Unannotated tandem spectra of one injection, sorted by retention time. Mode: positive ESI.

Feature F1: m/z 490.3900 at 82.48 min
M/Z,Relative intensity
391.313,1.000
427.260,0.108
430.307,0.182
432.268,0.188
445.379,0.478
450.026,0.199
454.274,0.178
455.224,0.227
472.270,0.977
473.414,0.671

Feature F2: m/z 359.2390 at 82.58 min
M/Z,Relative intensity
123.037,0.196
196.981,0.188
271.145,0.198
285.069,0.248
299.034,0.342
301.218,0.149
313.245,0.232
317.126,0.167
341.225,1.000
342.218,0.385

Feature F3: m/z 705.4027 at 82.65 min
M/Z,Relative intensity
100.112,0.078
123.042,0.060
181.083,0.053
184.072,0.413
255.120,0.061
259.064,1.000
327.080,0.061
453.216,0.096
469.327,0.202
579.357,0.154

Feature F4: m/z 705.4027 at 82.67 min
M/Z,Relative intensity
184.094,0.044
258.992,0.576
469.440,1.000
575.414,0.040
579.486,0.139
631.592,0.058
645.584,0.129
647.541,0.049
687.672,0.279
688.715,0.059

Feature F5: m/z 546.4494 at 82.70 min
M/Z,Relative intensity
447.331,1.000
447.997,0.030
461.325,0.029
486.129,0.035
487.579,0.030
488.344,0.042
511.306,0.021
527.426,0.020
528.427,0.130
529.404,0.240

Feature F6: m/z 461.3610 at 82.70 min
M/Z,Relative intensity
100.112,0.125
123.041,0.058
149.023,1.000
181.082,0.049
195.099,0.047
255.120,0.149
269.134,0.070
329.156,0.060
387.172,0.075
389.244,0.048

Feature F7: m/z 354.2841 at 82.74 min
M/Z,Relative intensity
103.071,1.000
175.075,0.745
335.176,0.015
337.255,0.290

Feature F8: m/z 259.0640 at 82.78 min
M/Z,Relative intensity
121.111,0.078
156.924,0.217
185.195,0.077
199.133,0.152
201.149,0.141
216.139,0.075
217.083,0.292
231.152,0.102
241.115,1.000
242.080,0.366

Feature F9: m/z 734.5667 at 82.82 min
M/Z,Relative intensity
184.014,1.000
184.810,0.034
496.431,0.019
548.267,0.017
660.600,0.012
671.980,0.019
674.699,0.029
676.332,0.021
716.496,0.122
717.559,0.056

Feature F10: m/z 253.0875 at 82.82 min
M/Z,Relative intensity
100.112,0.071
108.926,0.738
109.101,0.043
116.968,0.084
126.937,0.139
132.962,0.207
150.973,0.051
168.983,1.000
195.035,0.066
211.030,0.196

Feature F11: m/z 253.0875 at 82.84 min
M/Z,Relative intensity
123.076,0.049
168.929,0.081
179.168,0.044
192.970,0.183
194.997,0.237
197.068,0.069
207.145,0.081
210.972,1.000
217.095,0.083
235.131,0.564

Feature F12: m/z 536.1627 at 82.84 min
M/Z,Relative intensity
149.044,0.693
167.055,0.172
221.083,0.127
225.042,0.088
281.050,0.753
299.061,1.000
341.016,0.090
344.975,0.379
359.027,0.134
415.035,0.188

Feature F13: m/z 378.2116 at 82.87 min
M/Z,Relative intensity
99.044,0.441
109.101,0.352
111.080,0.293
113.060,0.345
123.080,0.430
164.106,0.544
289.251,0.288
320.001,0.345
359.259,0.370
360.259,1.000

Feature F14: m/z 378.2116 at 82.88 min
M/Z,Relative intensity
97.068,0.157
113.059,0.147
115.010,0.200
248.156,0.171
318.180,0.207
319.017,0.244
320.137,0.159
343.234,0.158
360.257,1.000
361.235,0.686

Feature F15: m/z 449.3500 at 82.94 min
M/Z,Relative intensity
99.113,0.213
141.063,0.806
142.109,0.695
289.180,0.358
290.188,1.000
291.191,0.976
308.178,0.310
309.186,0.424
389.355,0.313
431.375,0.883

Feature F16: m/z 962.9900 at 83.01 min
M/Z,Relative intensity
549.547,0.197
790.735,0.159
875.429,0.170
889.198,0.171
902.936,0.171
903.890,0.137
905.125,0.487
927.890,0.287
945.142,1.000
945.991,0.915

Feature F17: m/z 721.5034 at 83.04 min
M/Z,Relative intensity
100.112,0.117
123.041,0.090
184.072,1.000
185.077,0.132
195.098,0.074
211.094,0.060
290.100,0.055
620.824,0.049

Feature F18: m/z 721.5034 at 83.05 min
M/Z,Relative intensity
533.417,0.212
623.671,0.315
647.509,0.420
661.478,1.000
663.549,0.304
677.124,0.207
685.936,0.251
687.213,0.201
702.833,0.314
703.688,0.982

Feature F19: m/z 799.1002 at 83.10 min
M/Z,Relative intensity
429.252,0.153
525.477,0.189
605.030,0.199
710.662,0.162
738.662,0.316
739.718,0.879
740.752,0.446
755.486,0.230
780.748,0.630
781.779,1.000

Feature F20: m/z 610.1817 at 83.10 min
M/Z,Relative intensity
149.044,0.449
221.083,0.522
239.094,0.248
281.050,0.310
283.262,0.252
285.008,1.000
299.060,0.415
344.975,0.152
355.068,0.685
400.983,0.262

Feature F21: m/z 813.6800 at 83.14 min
M/Z,Relative intensity
183.978,1.000
628.423,0.254
673.623,0.037
753.594,0.081
754.616,0.093
755.651,0.089
756.745,0.046
794.727,0.045
795.824,0.437
796.763,0.059

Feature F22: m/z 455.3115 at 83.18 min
M/Z,Relative intensity
267.187,0.168
315.124,0.171
325.202,0.173
329.261,0.205
381.254,0.161
395.226,0.401
397.328,0.133
413.145,0.130
437.263,1.000
438.324,0.294

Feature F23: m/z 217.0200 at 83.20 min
M/Z,Relative intensity
83.020,0.120
155.058,0.342
157.054,0.819
158.065,0.275
159.135,0.146
173.043,0.798
176.052,0.547
185.167,0.165
198.189,0.139
199.092,1.000

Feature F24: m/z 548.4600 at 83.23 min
M/Z,Relative intensity
418.369,0.130
449.323,0.279
475.491,0.146
488.363,0.309
489.489,0.130
490.366,0.126
512.453,0.183
513.334,0.147
530.405,1.000
531.409,0.769

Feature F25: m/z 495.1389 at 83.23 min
M/Z,Relative intensity
95.085,0.012
100.112,0.016
217.017,0.021
259.064,1.000
327.077,0.056
383.139,0.210
439.202,0.350

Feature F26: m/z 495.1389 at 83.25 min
M/Z,Relative intensity
259.067,1.000
383.164,0.017
434.497,0.011
435.372,0.047
437.301,0.014
439.217,0.319
449.429,0.013
450.339,0.024
476.451,0.042
477.464,0.086

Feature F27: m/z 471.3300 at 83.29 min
M/Z,Relative intensity
271.334,0.399
283.146,0.177
325.204,0.182
330.271,0.217
383.316,0.267
397.267,0.327
411.260,0.520
413.342,0.367
453.383,1.000
454.434,0.286

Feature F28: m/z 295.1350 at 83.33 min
M/Z,Relative intensity
123.065,0.070
149.143,0.060
207.056,0.105
235.083,0.164
236.978,1.000
249.157,0.072
253.086,0.080
259.194,0.076
277.145,0.785
278.290,0.069

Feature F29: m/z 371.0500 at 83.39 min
M/Z,Relative intensity
116.968,0.155
192.897,0.026
195.035,1.000
268.949,0.081
285.009,0.026
310.996,0.096
329.007,0.119
353.043,0.041
355.068,0.027
371.054,0.057

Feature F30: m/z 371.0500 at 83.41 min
M/Z,Relative intensity
128.989,0.103
147.000,0.101
195.040,0.091
241.098,0.142
259.144,0.365
295.007,0.072
328.958,0.572
352.267,0.072
353.157,0.271
355.047,1.000

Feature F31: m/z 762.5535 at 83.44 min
M/Z,Relative intensity
100.112,1.000
124.999,0.016
184.072,0.649
185.076,0.024
186.076,0.010
495.264,0.073
551.326,0.154
607.388,0.110
663.449,0.027

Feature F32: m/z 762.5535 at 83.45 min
M/Z,Relative intensity
184.083,0.122
283.142,0.014
577.543,0.020
607.395,0.091
621.426,0.016
663.459,1.000
702.599,0.030
743.790,0.024
744.672,0.076
745.656,0.035

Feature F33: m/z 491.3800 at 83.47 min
M/Z,Relative intensity
403.315,0.194
429.461,0.102
431.310,0.321
433.340,0.174
435.345,0.131
449.964,0.106
472.744,0.114
473.414,1.000
474.328,0.142
482.899,0.106

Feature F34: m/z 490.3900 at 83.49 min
M/Z,Relative intensity
391.251,0.773
430.328,0.272
431.280,0.123
432.386,0.177
445.332,0.439
449.838,0.161
454.236,0.133
455.183,0.194
472.352,1.000
473.277,0.567

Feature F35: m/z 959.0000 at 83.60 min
M/Z,Relative intensity
520.787,0.213
641.723,0.199
817.724,0.258
884.733,0.219
898.908,0.645
901.021,1.000
922.921,0.348
931.992,0.294
940.974,0.915
941.950,0.940

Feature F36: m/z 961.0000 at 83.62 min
M/Z,Relative intensity
645.379,0.092
689.609,0.135
861.093,0.087
900.756,0.418
901.810,0.158
902.812,0.140
925.801,0.708
942.914,0.488
943.932,1.000
952.870,0.089

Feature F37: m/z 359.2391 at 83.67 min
M/Z,Relative intensity
123.088,0.125
197.081,0.150
211.088,0.201
271.156,0.225
299.078,0.267
313.237,0.182
314.216,0.148
317.179,0.287
341.159,1.000
342.285,0.295

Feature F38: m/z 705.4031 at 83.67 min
M/Z,Relative intensity
123.041,0.051
181.084,0.074
184.072,0.447
195.098,0.083
255.118,0.050
259.064,1.000
327.077,0.065
453.217,0.137
469.326,0.323
579.355,0.158

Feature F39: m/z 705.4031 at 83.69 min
M/Z,Relative intensity
258.991,0.553
469.320,1.000
575.444,0.043
579.515,0.083
631.436,0.060
645.520,0.131
647.541,0.057
687.029,0.054
687.685,0.207
688.718,0.045

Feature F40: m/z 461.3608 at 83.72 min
M/Z,Relative intensity
100.112,0.074
123.042,0.045
149.023,1.000
163.143,0.030
181.083,0.057
195.099,0.042
255.119,0.137
269.135,0.066
387.169,0.086
389.250,0.045

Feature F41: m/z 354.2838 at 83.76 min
M/Z,Relative intensity
103.099,1.000
175.102,0.729
337.271,0.306

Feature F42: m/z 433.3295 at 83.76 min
M/Z,Relative intensity
98.984,1.000
100.112,0.013
123.042,0.014
123.116,0.015
149.023,0.420
208.952,0.114
210.949,0.163
212.947,0.018
238.998,0.019
320.916,0.016

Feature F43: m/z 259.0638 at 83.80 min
M/Z,Relative intensity
157.024,0.141
185.141,0.148
199.072,0.317
201.054,0.146
213.139,0.139
216.202,0.102
217.108,0.594
222.945,0.127
241.208,1.000
242.128,0.531

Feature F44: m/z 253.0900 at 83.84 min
M/Z,Relative intensity
100.112,0.043
108.926,0.440
116.968,0.056
126.937,0.112
132.962,0.150
150.973,0.039
168.983,1.000
179.067,0.050
195.035,0.067
211.030,0.240

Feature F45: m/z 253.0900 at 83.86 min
M/Z,Relative intensity
168.984,0.093
177.111,0.037
179.180,0.038
192.973,0.152
195.103,0.167
197.092,0.034
207.266,0.064
210.947,1.000
217.070,0.110
235.103,0.523

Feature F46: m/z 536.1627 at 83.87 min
M/Z,Relative intensity
149.044,0.697
167.055,0.160
221.083,0.128
225.042,0.089
281.050,0.755
299.061,1.000
326.964,0.081
344.975,0.348
359.027,0.133
415.035,0.164

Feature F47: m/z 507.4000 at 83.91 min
M/Z,Relative intensity
447.448,0.220
448.371,0.084
449.350,0.150
450.088,0.141
461.486,0.122
462.386,1.000
471.489,0.141
488.709,0.079
489.516,0.868
490.401,0.136

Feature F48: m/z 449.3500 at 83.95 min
M/Z,Relative intensity
95.085,0.696
100.112,0.799
109.101,0.696
123.117,0.922
149.022,1.000
150.025,0.586
151.147,0.484
389.229,0.505
405.662,0.472
431.336,0.669

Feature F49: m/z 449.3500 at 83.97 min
M/Z,Relative intensity
85.098,0.274
141.082,0.682
142.088,0.510
289.226,0.393
290.181,0.811
291.153,1.000
308.173,0.237
309.193,0.346
389.291,0.291
431.358,0.794

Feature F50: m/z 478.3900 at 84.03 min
M/Z,Relative intensity
418.255,0.056
420.217,0.039
421.185,0.025
432.409,0.095
433.322,1.000
434.332,0.034
442.459,0.030
443.356,0.035
460.371,0.243
461.256,0.131

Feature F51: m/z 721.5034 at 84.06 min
M/Z,Relative intensity
100.112,0.116
146.979,0.052
181.084,0.078
184.073,1.000
185.076,0.109
289.294,0.051
437.186,0.057
556.886,0.055
592.287,0.054
605.392,0.049

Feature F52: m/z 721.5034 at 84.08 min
M/Z,Relative intensity
184.006,0.266
485.359,0.178
591.479,0.200
605.427,0.218
647.589,0.180
661.475,0.709
663.559,0.299
702.879,0.175
703.659,1.000
704.549,0.329

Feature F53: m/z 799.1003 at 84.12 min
M/Z,Relative intensity
184.007,0.185
429.114,0.184
605.153,0.195
711.724,0.227
725.673,0.211
739.633,0.936
740.770,0.432
741.771,0.196
780.791,0.894
781.730,1.000

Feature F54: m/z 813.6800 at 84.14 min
M/Z,Relative intensity
184.035,1.000
606.529,0.058
628.626,0.333
673.443,0.068
683.431,0.046
753.685,0.139
754.852,0.084
755.803,0.117
795.711,0.610
796.832,0.076

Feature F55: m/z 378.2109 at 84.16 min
M/Z,Relative intensity
99.027,0.164
113.018,0.165
141.022,0.127
318.188,0.357
319.048,0.142
320.080,0.211
343.209,0.194
359.385,0.322
360.250,1.000
361.206,0.646

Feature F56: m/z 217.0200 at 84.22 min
M/Z,Relative intensity
111.086,0.119
155.074,0.271
157.071,0.898
158.049,0.408
159.037,0.141
173.074,0.707
175.139,0.193
176.062,0.483
199.004,1.000
200.199,0.179

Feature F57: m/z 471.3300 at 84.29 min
M/Z,Relative intensity
270.226,0.317
271.215,0.453
331.243,0.293
339.106,0.285
341.173,0.337
397.275,0.308
411.242,0.307
413.258,0.396
453.410,1.000
454.356,0.507

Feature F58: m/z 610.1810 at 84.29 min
M/Z,Relative intensity
149.044,0.166
221.083,0.298
239.094,0.126
281.050,0.154
283.262,0.113
285.008,0.362
299.061,0.200
355.068,1.000
400.983,0.126
415.035,0.096

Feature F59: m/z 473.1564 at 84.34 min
M/Z,Relative intensity
103.075,0.188
116.968,0.173
123.041,0.079
195.035,1.000
237.082,0.345
255.120,0.105
267.120,0.071
296.941,0.103
361.157,0.091
417.217,0.165

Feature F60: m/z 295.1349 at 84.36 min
M/Z,Relative intensity
123.039,0.070
207.048,0.125
221.138,0.060
235.022,0.204
237.022,1.000
253.093,0.063
259.080,0.110
267.192,0.097
277.104,0.965
278.100,0.093

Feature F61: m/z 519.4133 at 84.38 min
M/Z,Relative intensity
281.216,0.105
313.075,0.127
431.322,0.148
445.268,0.184
459.342,0.330
461.320,0.249
473.334,0.156
500.772,0.139
501.449,1.000
502.458,0.184

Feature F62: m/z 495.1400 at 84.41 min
M/Z,Relative intensity
100.112,0.013
217.017,0.013
259.064,1.000
327.077,0.012
383.139,0.077
439.202,0.230

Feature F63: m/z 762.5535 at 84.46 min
M/Z,Relative intensity
100.112,1.000
125.000,0.017
184.073,0.674
185.077,0.032
495.265,0.079
551.327,0.143
607.389,0.109
663.449,0.022

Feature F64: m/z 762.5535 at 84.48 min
M/Z,Relative intensity
184.008,0.151
577.588,0.023
607.435,0.100
662.830,0.049
663.458,1.000
664.374,0.027
702.722,0.029
717.718,0.016
744.603,0.105
745.602,0.044

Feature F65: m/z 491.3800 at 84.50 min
M/Z,Relative intensity
392.297,0.126
403.256,0.240
417.317,0.098
431.265,0.427
433.304,0.174
435.298,0.158
450.065,0.114
455.337,0.149
473.392,1.000
474.309,0.264

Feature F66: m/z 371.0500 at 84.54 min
M/Z,Relative intensity
128.986,0.117
146.938,0.124
194.940,0.128
241.097,0.141
259.098,0.394
311.092,0.097
328.983,0.586
352.350,0.079
353.184,0.243
355.045,1.000

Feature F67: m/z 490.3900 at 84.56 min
M/Z,Relative intensity
391.307,0.666
402.239,0.111
430.408,0.199
432.462,0.188
445.409,0.395
447.523,0.119
450.167,0.105
455.322,0.208
472.289,1.000
473.331,0.440

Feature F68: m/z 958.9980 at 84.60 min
M/Z,Relative intensity
739.356,0.201
870.914,0.282
897.019,0.279
898.843,0.463
900.937,0.678
923.066,0.336
924.758,0.225
927.335,0.296
940.830,1.000
941.778,0.917

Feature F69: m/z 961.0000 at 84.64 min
M/Z,Relative intensity
561.236,0.058
767.245,0.061
816.084,0.085
900.802,0.143
902.940,0.246
903.901,0.083
925.942,0.359
942.886,0.406
943.885,1.000
944.507,0.097

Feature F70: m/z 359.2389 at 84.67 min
M/Z,Relative intensity
137.010,0.153
255.168,0.183
271.051,0.202
285.195,0.234
299.177,0.324
303.165,0.165
317.062,0.245
323.164,0.176
341.201,1.000
342.151,0.641

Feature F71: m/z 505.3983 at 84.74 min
M/Z,Relative intensity
223.280,0.092
391.336,0.101
417.491,0.094
431.364,0.136
445.271,0.283
447.137,0.290
460.384,0.094
469.438,0.134
487.420,1.000
488.531,0.112

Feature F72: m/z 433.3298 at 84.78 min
M/Z,Relative intensity
127.087,0.582
141.074,0.676
149.007,0.182
275.106,0.984
289.110,1.000
293.170,0.276
307.207,0.245
320.939,0.501
322.954,0.408
415.426,0.200

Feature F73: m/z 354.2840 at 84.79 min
M/Z,Relative intensity
103.066,1.000
163.141,0.010
175.118,0.752
335.256,0.015
337.278,0.312

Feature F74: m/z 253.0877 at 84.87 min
M/Z,Relative intensity
100.112,0.079
108.926,0.712
116.968,0.088
126.937,0.150
132.963,0.201
150.973,0.059
168.983,1.000
179.067,0.048
195.035,0.054
211.030,0.208

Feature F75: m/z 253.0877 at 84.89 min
M/Z,Relative intensity
168.925,0.080
179.103,0.081
193.056,0.146
194.981,0.183
197.043,0.055
207.127,0.074
210.956,1.000
217.101,0.085
225.241,0.044
235.133,0.549

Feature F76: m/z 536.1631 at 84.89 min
M/Z,Relative intensity
149.044,0.708
167.055,0.163
221.083,0.116
225.042,0.088
281.050,0.770
299.061,1.000
341.016,0.090
344.975,0.342
359.027,0.130
415.035,0.177

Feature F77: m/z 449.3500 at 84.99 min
M/Z,Relative intensity
86.098,0.165
141.024,0.693
142.057,0.661
289.217,0.342
290.189,0.934
291.154,1.000
308.211,0.324
309.188,0.388
389.289,0.275
431.380,0.820

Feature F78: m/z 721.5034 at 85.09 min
M/Z,Relative intensity
100.112,0.099
123.041,0.083
171.104,0.061
184.072,1.000
185.077,0.140
255.118,0.100
383.199,0.072
395.181,0.062
429.416,0.060
533.371,0.083

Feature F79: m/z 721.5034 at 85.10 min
M/Z,Relative intensity
184.057,0.142
591.342,0.252
623.530,0.216
633.487,0.174
647.458,0.318
661.524,0.872
663.572,0.189
702.945,0.170
703.630,1.000
704.561,0.147

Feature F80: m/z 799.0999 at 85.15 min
M/Z,Relative intensity
429.195,0.155
525.510,0.135
738.821,0.187
739.606,0.759
740.757,0.367
741.758,0.143
754.681,0.143
763.532,0.209
780.748,0.614
781.714,1.000

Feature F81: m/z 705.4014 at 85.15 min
M/Z,Relative intensity
123.041,0.151
181.082,0.177
184.073,0.622
195.098,0.131
259.064,1.000
327.078,0.223
428.059,0.079
453.219,0.151
469.324,0.095
624.576,0.069

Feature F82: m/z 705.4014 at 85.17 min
M/Z,Relative intensity
259.034,0.537
469.335,1.000
499.334,0.042
517.448,0.034
579.437,0.075
631.496,0.043
645.558,0.097
647.649,0.037
687.612,0.204
688.679,0.036

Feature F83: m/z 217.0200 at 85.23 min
M/Z,Relative intensity
147.048,0.120
155.056,0.313
157.078,1.000
158.010,0.278
161.165,0.128
173.114,0.553
175.172,0.287
176.017,0.567
189.122,0.140
199.034,0.857

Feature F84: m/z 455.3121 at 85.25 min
M/Z,Relative intensity
209.077,0.039
267.096,0.043
315.142,0.052
325.189,0.057
329.164,0.043
395.142,0.108
397.183,0.039
437.308,0.156
438.276,0.076
455.315,1.000

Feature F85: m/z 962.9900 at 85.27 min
M/Z,Relative intensity
768.995,0.225
804.037,0.113
829.387,0.113
902.627,0.531
903.753,0.233
904.971,1.000
920.047,0.132
927.831,0.325
944.719,0.285
945.944,0.927

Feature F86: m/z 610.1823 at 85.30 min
M/Z,Relative intensity
149.044,0.455
221.084,0.529
239.094,0.255
281.050,0.305
283.262,0.273
285.009,1.000
299.061,0.430
344.976,0.162
355.069,0.761
400.984,0.250

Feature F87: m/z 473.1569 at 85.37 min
M/Z,Relative intensity
103.075,0.173
116.968,0.177
123.041,0.071
195.035,1.000
237.082,0.362
255.119,0.084
267.119,0.105
296.940,0.113
361.155,0.086
417.217,0.165

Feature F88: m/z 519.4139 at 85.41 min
M/Z,Relative intensity
387.153,0.123
431.390,0.120
445.405,0.162
459.418,0.384
461.393,0.151
483.503,0.117
500.685,0.115
501.412,1.000
502.272,0.237
503.287,0.141

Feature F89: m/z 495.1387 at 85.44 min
M/Z,Relative intensity
100.112,0.011
217.017,0.019
259.064,1.000
327.076,0.030
383.139,0.120
439.201,0.246

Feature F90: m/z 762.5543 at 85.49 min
M/Z,Relative intensity
100.112,1.000
125.000,0.014
184.072,0.703
185.076,0.038
495.264,0.074
551.326,0.148
607.389,0.106
663.447,0.023

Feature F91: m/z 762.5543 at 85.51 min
M/Z,Relative intensity
184.031,0.145
505.343,0.021
577.743,0.024
607.429,0.093
662.909,0.051
663.517,1.000
664.170,0.054
702.669,0.021
744.625,0.097
745.677,0.041

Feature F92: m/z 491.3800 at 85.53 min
M/Z,Relative intensity
329.175,0.144
392.348,0.120
403.341,0.188
417.414,0.134
431.296,0.407
433.448,0.135
435.462,0.104
449.977,0.181
473.381,1.000
474.353,0.287

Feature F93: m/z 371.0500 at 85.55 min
M/Z,Relative intensity
128.964,0.108
147.072,0.080
194.979,0.078
241.210,0.090
259.160,0.388
310.913,0.090
328.975,0.410
352.345,0.060
353.251,0.181
355.028,1.000

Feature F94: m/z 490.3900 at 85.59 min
M/Z,Relative intensity
391.330,0.778
416.299,0.171
430.413,0.288
432.328,0.244
445.387,0.536
450.332,0.199
454.233,0.184
455.236,0.227
472.415,1.000
473.405,0.688

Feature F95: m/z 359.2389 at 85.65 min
M/Z,Relative intensity
123.044,0.130
211.148,0.136
255.277,0.115
271.125,0.236
285.293,0.188
299.141,0.291
314.253,0.190
317.170,0.158
341.216,1.000
342.249,0.386

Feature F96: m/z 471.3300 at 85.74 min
M/Z,Relative intensity
270.252,0.258
271.246,0.364
283.112,0.291
331.219,0.208
341.254,0.227
383.251,0.270
397.219,0.263
411.231,0.370
453.372,1.000
454.393,0.270

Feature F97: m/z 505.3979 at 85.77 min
M/Z,Relative intensity
375.330,0.140
445.330,0.427
447.117,0.263
459.454,0.093
460.328,0.105
469.476,0.101
470.352,0.137
487.403,1.000
488.274,0.192
497.109,0.136

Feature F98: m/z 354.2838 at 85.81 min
M/Z,Relative intensity
103.086,1.000
119.051,0.014
175.043,0.726
335.321,0.015
336.399,0.073
337.228,0.324

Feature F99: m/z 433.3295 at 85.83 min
M/Z,Relative intensity
85.088,0.267
127.031,0.507
141.071,0.602
275.057,1.000
289.055,0.943
293.117,0.290
307.193,0.312
320.895,0.523
322.871,0.469
415.324,0.266

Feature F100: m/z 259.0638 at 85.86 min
M/Z,Relative intensity
157.038,0.324
162.997,0.164
185.116,0.222
187.005,0.178
199.202,0.484
201.199,0.253
214.903,0.229
217.009,0.871
241.207,1.000
242.141,0.341

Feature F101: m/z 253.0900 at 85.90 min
M/Z,Relative intensity
100.112,0.052
108.926,0.435
116.968,0.044
126.937,0.114
132.962,0.154
150.973,0.041
168.983,1.000
179.068,0.045
195.035,0.046
211.030,0.230

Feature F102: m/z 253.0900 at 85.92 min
M/Z,Relative intensity
111.142,0.035
123.028,0.044
168.923,0.090
179.081,0.061
193.044,0.130
195.005,0.225
207.159,0.080
210.981,1.000
217.129,0.182
235.124,0.576

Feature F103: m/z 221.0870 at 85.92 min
M/Z,Relative intensity
90.952,0.029
102.952,0.051
104.968,0.118
116.968,0.092
118.983,1.000
132.999,0.060
136.994,0.024
161.030,0.485
179.041,0.199
221.087,0.680

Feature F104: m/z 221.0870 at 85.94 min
M/Z,Relative intensity
123.070,0.065
137.053,0.082
161.106,0.314
163.133,0.154
165.061,0.220
175.003,0.144
177.116,0.092
178.957,0.166
193.201,0.092
203.056,1.000

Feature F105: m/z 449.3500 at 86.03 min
M/Z,Relative intensity
109.101,0.058
121.101,0.035
123.117,0.051
137.132,0.028
149.023,0.053
150.027,0.055
387.315,0.030
389.237,0.034
431.312,0.033
449.356,1.000

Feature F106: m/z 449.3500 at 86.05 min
M/Z,Relative intensity
85.069,0.276
141.048,0.806
142.047,0.512
289.172,0.447
290.194,1.000
291.159,0.900
308.171,0.225
309.202,0.357
389.272,0.370
431.353,0.895

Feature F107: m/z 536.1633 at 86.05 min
M/Z,Relative intensity
149.044,0.675
167.055,0.165
221.084,0.116
223.063,0.086
281.050,0.729
299.061,1.000
326.964,0.086
344.976,0.372
359.027,0.118
415.035,0.142

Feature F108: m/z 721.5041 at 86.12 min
M/Z,Relative intensity
123.041,0.078
179.153,0.067
181.083,0.086
184.072,1.000
185.076,0.175
533.376,0.069
542.727,0.075
546.771,0.068
549.185,0.072
700.994,0.069

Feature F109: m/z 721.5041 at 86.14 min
M/Z,Relative intensity
184.067,0.227
533.550,0.223
589.435,0.204
605.309,0.208
623.604,0.314
647.395,0.337
661.495,0.889
663.605,0.201
665.570,0.234
703.599,1.000

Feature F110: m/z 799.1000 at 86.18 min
M/Z,Relative intensity
184.009,0.252
525.514,0.154
657.632,0.199
737.777,0.210
739.641,1.000
740.735,0.335
741.679,0.184
755.702,0.272
780.796,0.687
781.738,0.965

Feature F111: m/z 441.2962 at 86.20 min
M/Z,Relative intensity
269.219,0.161
283.251,0.136
311.134,0.123
315.111,0.121
367.253,0.114
381.146,0.218
383.332,0.109
423.315,0.478
424.382,0.152
441.293,1.000

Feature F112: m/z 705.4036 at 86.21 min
M/Z,Relative intensity
123.041,0.080
181.083,0.082
184.073,0.428
259.064,1.000
309.171,0.053
353.192,0.049
453.215,0.091
469.326,0.230
579.359,0.118
705.394,0.191

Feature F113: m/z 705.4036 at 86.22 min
M/Z,Relative intensity
184.102,0.027
258.994,0.538
469.343,1.000
579.474,0.078
589.516,0.026
617.512,0.027
631.415,0.054
645.568,0.089
647.623,0.032
687.647,0.083

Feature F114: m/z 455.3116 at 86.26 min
M/Z,Relative intensity
267.067,0.047
315.115,0.053
325.226,0.057
329.266,0.044
381.229,0.048
395.146,0.115
397.297,0.042
437.233,0.212
438.295,0.079
455.316,1.000

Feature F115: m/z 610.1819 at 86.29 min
M/Z,Relative intensity
149.044,0.180
221.084,0.286
239.094,0.138
281.050,0.156
283.262,0.131
285.009,0.297
299.061,0.185
355.069,1.000
400.983,0.123
415.036,0.094

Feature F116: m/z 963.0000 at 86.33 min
M/Z,Relative intensity
753.098,0.136
758.775,0.144
878.691,0.173
901.847,0.155
903.047,0.309
904.068,0.172
904.958,0.671
928.015,0.308
944.723,0.473
945.899,1.000

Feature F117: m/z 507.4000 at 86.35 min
M/Z,Relative intensity
419.387,0.083
447.295,0.348
448.332,0.106
449.270,0.092
449.978,0.169
461.375,0.168
462.355,1.000
471.506,0.115
489.356,0.901
490.343,0.165

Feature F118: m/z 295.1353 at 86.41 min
M/Z,Relative intensity
123.037,0.069
149.176,0.057
179.031,0.062
206.982,0.074
235.049,0.186
237.031,1.000
253.148,0.056
259.180,0.108
277.171,0.844
278.121,0.058

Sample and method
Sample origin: Mus musculus
MS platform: LTQ Orbitrap Velos
Method: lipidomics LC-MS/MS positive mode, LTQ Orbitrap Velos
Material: lung
Time: 4 days
Treatment: mock infection (PBS)
Title: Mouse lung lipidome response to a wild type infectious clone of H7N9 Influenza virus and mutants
